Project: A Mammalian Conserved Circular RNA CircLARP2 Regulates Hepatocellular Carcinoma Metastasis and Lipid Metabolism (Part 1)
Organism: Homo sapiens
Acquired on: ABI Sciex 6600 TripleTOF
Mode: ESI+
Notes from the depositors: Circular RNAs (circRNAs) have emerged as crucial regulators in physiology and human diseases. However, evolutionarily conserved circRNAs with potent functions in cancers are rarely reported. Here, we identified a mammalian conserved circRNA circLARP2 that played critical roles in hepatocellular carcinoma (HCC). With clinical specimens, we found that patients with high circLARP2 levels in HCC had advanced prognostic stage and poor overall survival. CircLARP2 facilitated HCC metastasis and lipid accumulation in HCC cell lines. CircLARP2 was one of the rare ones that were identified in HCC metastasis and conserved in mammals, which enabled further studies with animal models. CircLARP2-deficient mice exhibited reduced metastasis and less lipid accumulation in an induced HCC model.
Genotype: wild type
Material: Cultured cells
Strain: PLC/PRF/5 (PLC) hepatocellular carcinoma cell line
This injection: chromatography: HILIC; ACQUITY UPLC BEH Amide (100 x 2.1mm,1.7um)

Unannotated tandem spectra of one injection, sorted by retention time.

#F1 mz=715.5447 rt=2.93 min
715.5397|52
697.5661|10
697.5364|13
686.0456|10
686.0162|7
446.0649|3
393.0328|3
391.0518|3
342.0499|3
340.0361|7
338.0283|3
198.0826|3
184.0702|100
71.0714|3

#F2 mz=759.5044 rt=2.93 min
741.5428|8
723.5270|8
618.5527|8
520.4962|8
504.1009|8
221.0822|8
185.0724|17
184.0664|100

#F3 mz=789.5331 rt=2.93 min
789.5306|100
787.0726|4
771.4448|4
759.5052|4
730.4378|4
676.5496|4
604.5416|8
604.5208|4
185.0744|8
184.0664|21
86.0972|4

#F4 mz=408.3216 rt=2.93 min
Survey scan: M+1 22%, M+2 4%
184.0740|67
166.0652|12
166.0525|6
149.0312|6
125.0046|99
104.1099|6
89.0559|6
86.0972|100
80.9493|6
71.0797|12
60.0861|24

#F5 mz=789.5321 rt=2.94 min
789.5425|100
787.0884|7
697.5290|7
604.5139|15
184.0759|37

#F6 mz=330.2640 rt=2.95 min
312.3188|8
258.1012|8
157.0622|8
152.1144|8
144.0423|8
134.1042|8
120.0754|8
119.0475|8
93.0679|16
91.0496|8
86.0634|8
85.0353|16
85.0249|100
60.0774|8

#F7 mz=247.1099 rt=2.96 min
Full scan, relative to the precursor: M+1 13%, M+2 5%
144.0845|52
136.0641|70
130.0492|35
116.0189|70
116.0083|35
102.0399|35
101.0430|70
88.0220|70
85.0120|35
84.0430|35
76.0238|35
74.0107|35
74.0023|52
58.9921|100

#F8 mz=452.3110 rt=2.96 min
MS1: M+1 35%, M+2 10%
311.2593|27
298.3093|40
280.3206|27
280.2924|53
240.0975|40
184.0703|27
181.0250|13
166.0653|27
136.0526|13
133.0907|13
124.9984|13
104.1042|100
86.0934|40
58.0633|13

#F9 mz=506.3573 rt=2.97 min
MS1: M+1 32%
504.8055|5
496.3263|5
488.3629|3
250.2626|3
240.1042|30
184.0781|20
181.0270|13
166.0600|7
124.9969|7
104.1043|100
96.9232|3
95.0892|5
86.0960|42
60.0785|7

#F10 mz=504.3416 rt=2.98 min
466.3358|67
466.3146|100
461.2759|12
445.2439|12
363.2862|12
294.3014|12
240.0955|23
184.0686|23
163.0191|12
163.0030|12
104.1029|12
96.9191|12
86.0895|12
44.0457|12

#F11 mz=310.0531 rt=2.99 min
188.0707|67
186.0719|33
175.0663|100
174.0619|67
160.0810|33
137.0839|67
130.0636|100
129.0543|100
128.0506|33
128.0410|33
116.0220|33
97.1031|33
92.0593|33
59.0612|33

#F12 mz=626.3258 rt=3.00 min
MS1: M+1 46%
362.1137|17
362.1031|54
362.0763|100
344.0856|28
344.0699|23
303.0095|6
288.0430|11
266.0884|17
234.1469|6
184.0608|6
107.0816|6
104.1013|11
86.0947|6
81.0720|6

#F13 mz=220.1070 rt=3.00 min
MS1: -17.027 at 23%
203.0860|16
185.0726|54
185.0612|24
174.1008|16
167.0610|16
157.0780|100
145.0814|24
145.0662|24
140.0464|16
130.0588|41
113.0264|8
96.0467|16
84.0417|8
56.0477|8

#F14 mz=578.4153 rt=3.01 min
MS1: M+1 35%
578.4097|100
560.4070|19
560.3572|5
258.1103|5
184.0780|33
181.0383|5
112.9025|5
104.1042|57

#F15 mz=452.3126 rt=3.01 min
452.3076|100
378.2864|4
311.2641|4
298.2995|4
280.2970|6
240.1039|14
184.0760|15
181.0155|6
124.9984|6
104.1042|57
86.0933|8
60.0807|4
55.0496|2
43.0497|2

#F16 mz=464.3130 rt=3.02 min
446.3235|30
446.3116|74
343.0020|15
310.3326|45
310.3129|59
310.2856|15
292.3013|100
280.2875|15
184.0779|15
147.0599|15
112.8935|15
104.1056|15
95.0823|15
44.0512|30

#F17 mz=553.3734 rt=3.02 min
553.3668|15
446.0415|15
393.0526|15
342.0475|15
340.0285|15
338.0595|15
336.0421|15
285.0433|22
184.0722|100
177.0520|7
177.0352|15
104.1070|29
90.0613|7
60.0785|7

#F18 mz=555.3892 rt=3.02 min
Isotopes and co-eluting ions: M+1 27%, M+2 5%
537.1218|5
448.0559|5
393.0386|5
340.0363|5
338.0569|5
184.0722|100
179.0283|5
143.0607|5
133.0793|5
104.0999|5
86.0946|5

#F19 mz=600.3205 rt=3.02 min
582.4044|29
415.2407|29
362.0735|73
362.0628|44
344.0750|44
288.0214|15
262.0488|100
184.0646|44
177.1137|29
166.0634|15
114.8910|15
112.8905|15
104.1042|15
89.0626|15

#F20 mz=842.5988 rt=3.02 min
842.5887|100
680.5508|10
518.4852|20
500.4983|20
500.4479|10

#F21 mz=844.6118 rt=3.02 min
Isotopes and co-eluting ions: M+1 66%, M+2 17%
841.9158|25
520.5479|25
520.5093|75
504.4987|25
502.5217|50
502.5123|100
502.4808|100
264.2509|25
262.2376|25

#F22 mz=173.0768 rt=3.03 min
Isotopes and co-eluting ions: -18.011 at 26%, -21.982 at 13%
121.0443|33
119.0398|33
119.0321|100
118.0636|100
92.0202|100
91.0482|33
83.0463|33
71.0572|33
68.0177|33
59.0450|33
55.0516|100

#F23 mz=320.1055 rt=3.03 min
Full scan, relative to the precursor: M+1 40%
320.1074|50
189.0258|100
188.0822|50
174.0470|100
174.0340|100
171.0126|50
158.0640|50
143.0170|50
132.0874|50
132.0777|50
118.0621|50
116.0098|50

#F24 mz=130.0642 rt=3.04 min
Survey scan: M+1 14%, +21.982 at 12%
128.0491|46
103.0545|61
84.0804|9
77.0417|100

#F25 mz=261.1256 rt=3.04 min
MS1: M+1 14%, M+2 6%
158.1013|100
141.0711|50
116.0568|100
116.0145|75
115.0553|50
100.1158|50
97.0574|75
86.9915|50
85.0081|50
81.0695|50
73.0132|50
61.0079|50
58.9932|50
55.0517|50

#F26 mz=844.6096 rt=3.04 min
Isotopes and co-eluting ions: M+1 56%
844.6178|100
841.9490|2
717.5870|2
717.5569|5
717.5079|2
682.5544|2
520.4938|7
504.5181|2
502.5221|2
502.5127|12
502.4812|5
264.2648|10
262.2379|2
184.0762|2

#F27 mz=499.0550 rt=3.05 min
481.3298|27
316.2975|13
258.1059|13
187.0835|13
186.0930|13
186.0720|100
185.0765|67
184.0685|54
105.1089|13
104.1043|54

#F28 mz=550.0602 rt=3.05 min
532.3811|16
258.1126|3
184.0723|93
104.1071|100

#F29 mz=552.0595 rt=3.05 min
550.3962|13
550.3764|13
534.3868|41
446.0537|9
338.0546|9
336.0578|9
287.0375|9
285.0483|9
186.0815|9
185.0765|22
184.0762|100
179.0453|13
166.0654|9
104.1071|99

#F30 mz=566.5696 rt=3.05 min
552.4156|6
548.4331|12
522.3420|6
507.2109|6
310.1027|6
272.7914|6
254.0761|6
254.0649|6
186.0739|6
184.0685|39
166.0600|6
104.1086|100

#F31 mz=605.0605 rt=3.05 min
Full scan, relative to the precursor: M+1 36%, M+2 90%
566.4446|100
104.1043|50

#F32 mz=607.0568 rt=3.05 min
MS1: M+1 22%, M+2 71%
448.0503|100
443.2654|100
185.0804|100
104.1071|100

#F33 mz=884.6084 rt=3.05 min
884.5959|100
881.8354|6

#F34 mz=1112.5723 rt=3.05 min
884.6377|100
884.5917|50

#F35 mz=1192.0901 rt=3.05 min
872.1103|50
872.0854|50
872.0688|100
872.0480|50
114.8911|50

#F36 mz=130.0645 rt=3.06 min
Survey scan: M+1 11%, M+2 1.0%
130.0684|100
128.0601|6
128.0426|6
103.0573|28
102.0455|3
84.0829|6
83.0617|3
77.0404|79
70.0633|3
51.0263|6

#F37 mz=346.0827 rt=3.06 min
253.0779|33
244.0766|33
226.1613|33
226.1528|67
213.0477|33
211.1200|33
160.0187|33
144.0338|100

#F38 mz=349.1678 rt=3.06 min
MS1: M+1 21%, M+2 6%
349.1635|7
303.0999|7
206.1331|53
144.0558|27
144.0457|13
122.0669|100
113.0279|7
85.0573|7

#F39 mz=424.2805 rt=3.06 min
350.2541|20
270.2904|20
270.2696|40
252.2693|100
252.2559|60
250.8095|20
239.1555|20
184.0798|20
114.8880|20
104.1128|20
96.9148|40
89.0600|40
80.9442|20
44.0466|20

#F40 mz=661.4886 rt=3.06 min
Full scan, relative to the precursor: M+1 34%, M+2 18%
661.4845|26
568.3755|25
568.3521|34
568.3220|58
550.3562|9
550.3298|17
550.3101|17
520.4933|9
184.0722|100
104.1042|34

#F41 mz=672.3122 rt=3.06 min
672.3204|100
654.3083|20
459.2887|20
362.0869|40
344.0464|20
184.0646|20
133.0858|20
86.0907|20

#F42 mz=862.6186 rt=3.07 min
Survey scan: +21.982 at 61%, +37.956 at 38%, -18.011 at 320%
862.6200|25
844.6620|25
844.6171|100
844.5927|50
844.5641|50
628.4585|25
602.5293|25
538.5263|25
538.5068|50
520.5446|50
520.4933|75
420.1085|25

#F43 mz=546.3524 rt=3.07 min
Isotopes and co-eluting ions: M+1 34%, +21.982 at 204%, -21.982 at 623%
546.3450|79
544.3727|3
528.3323|24
487.2762|3
363.2939|3
258.1034|3
185.0745|4
184.0684|100
105.1131|4
104.1085|80
86.0933|4

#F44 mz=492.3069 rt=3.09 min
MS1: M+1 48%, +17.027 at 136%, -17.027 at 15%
474.2988|17
339.2959|34
264.2739|34
264.2579|34
252.2651|17
236.2461|51
236.2332|51
224.2341|17
184.0724|100
104.1028|34
86.0921|17

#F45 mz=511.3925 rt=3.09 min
511.3970|24
493.3286|14
328.2774|5
259.1070|5
258.1059|5
236.2245|5
185.0785|24
184.0743|100
177.1046|5
124.9938|5
105.1089|24
104.1043|94
87.1016|5
86.0973|19

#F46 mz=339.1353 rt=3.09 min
276.0995|67
177.0391|100
158.0783|100
157.0764|100
121.1063|67
111.1179|67
109.1037|67
95.0838|67
93.0693|100
83.0848|67
81.0645|67
69.0660|67
67.0501|67
55.0527|67

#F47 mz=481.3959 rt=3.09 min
340.2958|100
339.2908|18
184.0838|12
184.0686|6
140.1463|18
104.1100|12
44.0494|6

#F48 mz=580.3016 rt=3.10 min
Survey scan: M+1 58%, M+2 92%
580.3042|17
562.2819|9
544.3110|6
522.3678|12
522.3325|9
365.1768|3
288.7710|3
242.0241|6
184.0647|9
114.8851|3
112.8951|6
104.1057|100
86.0908|3
60.0764|3

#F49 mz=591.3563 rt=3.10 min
573.3552|33
573.3182|17
363.0746|17
309.0989|100
266.0955|17
265.0947|17
173.1104|17
86.0973|17

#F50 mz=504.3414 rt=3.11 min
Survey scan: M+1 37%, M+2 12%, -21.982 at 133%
504.3473|100
461.2694|6
445.3088|6
445.2643|12
363.2993|14
339.3060|3
339.2879|9
247.2460|3
240.1040|3
184.0703|3
166.0562|3
124.9984|6
95.0823|3
86.0920|9

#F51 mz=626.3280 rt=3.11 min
626.3361|100
362.0843|53
344.0750|9
340.2852|9
339.3008|7
339.2724|4
266.0906|4
234.1576|7
109.1065|2
105.0670|2
104.1071|4
97.1100|2
91.0536|2
86.1025|2

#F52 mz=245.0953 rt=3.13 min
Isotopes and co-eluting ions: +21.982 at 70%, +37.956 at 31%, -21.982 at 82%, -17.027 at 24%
157.0816|40
144.0170|40
144.0052|60
142.0725|60
126.0817|20
116.0235|100
116.0129|100
113.0444|40
113.0324|20
107.0817|20
104.1085|20
88.0233|40
86.9849|20
58.9910|20

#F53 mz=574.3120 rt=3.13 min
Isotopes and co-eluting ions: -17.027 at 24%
574.3109|100
520.3173|11
520.3077|11
516.2927|6
502.3519|6
502.3267|6
428.1160|6
313.2607|6
262.0535|40
261.2534|6
184.0704|11
182.0816|6
104.1128|22
104.0999|11

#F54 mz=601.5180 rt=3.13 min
601.5125|100
363.1119|31
363.0798|62
362.1004|46
362.0764|46
345.0951|31
344.0726|31
339.2880|31
313.2856|31
313.2707|31
263.0599|31
135.1150|31
83.0835|15
67.0500|15

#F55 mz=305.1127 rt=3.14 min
202.0959|100
170.0621|100
170.0529|50
154.0268|50
153.0344|100
99.0248|50
95.0522|50
88.0735|50
85.0638|50
84.0456|50

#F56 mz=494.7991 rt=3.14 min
476.3114|9
184.0742|100
104.1071|64
86.0947|7

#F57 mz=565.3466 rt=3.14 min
565.3480|100
522.3450|20
518.3350|40
309.0889|20
184.0647|20
173.1103|20
166.0653|20

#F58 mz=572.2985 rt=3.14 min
362.0764|67
313.1190|33
299.1230|33
262.0490|100
244.0284|33
186.0853|33
185.0879|33
185.0746|33
184.0799|100
182.0778|33
106.1009|33
104.1085|67
104.1028|67
86.0921|33

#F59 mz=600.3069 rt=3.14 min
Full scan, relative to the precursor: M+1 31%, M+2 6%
582.3063|9
415.2437|9
362.0790|100
344.0830|13
344.0621|29
308.7604|9
303.0217|13
288.0430|17
284.9984|9
266.1114|9
266.0907|13
184.0742|9
104.1028|13
86.0934|13

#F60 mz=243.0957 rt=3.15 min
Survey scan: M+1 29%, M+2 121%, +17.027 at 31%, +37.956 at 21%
168.0141|25
142.0357|50
140.0165|75
139.0521|25
137.0625|25
130.0605|25
130.0476|25
113.0399|25
100.0258|25
99.0025|25
98.9913|25
98.0568|25
84.0469|100
70.0657|25
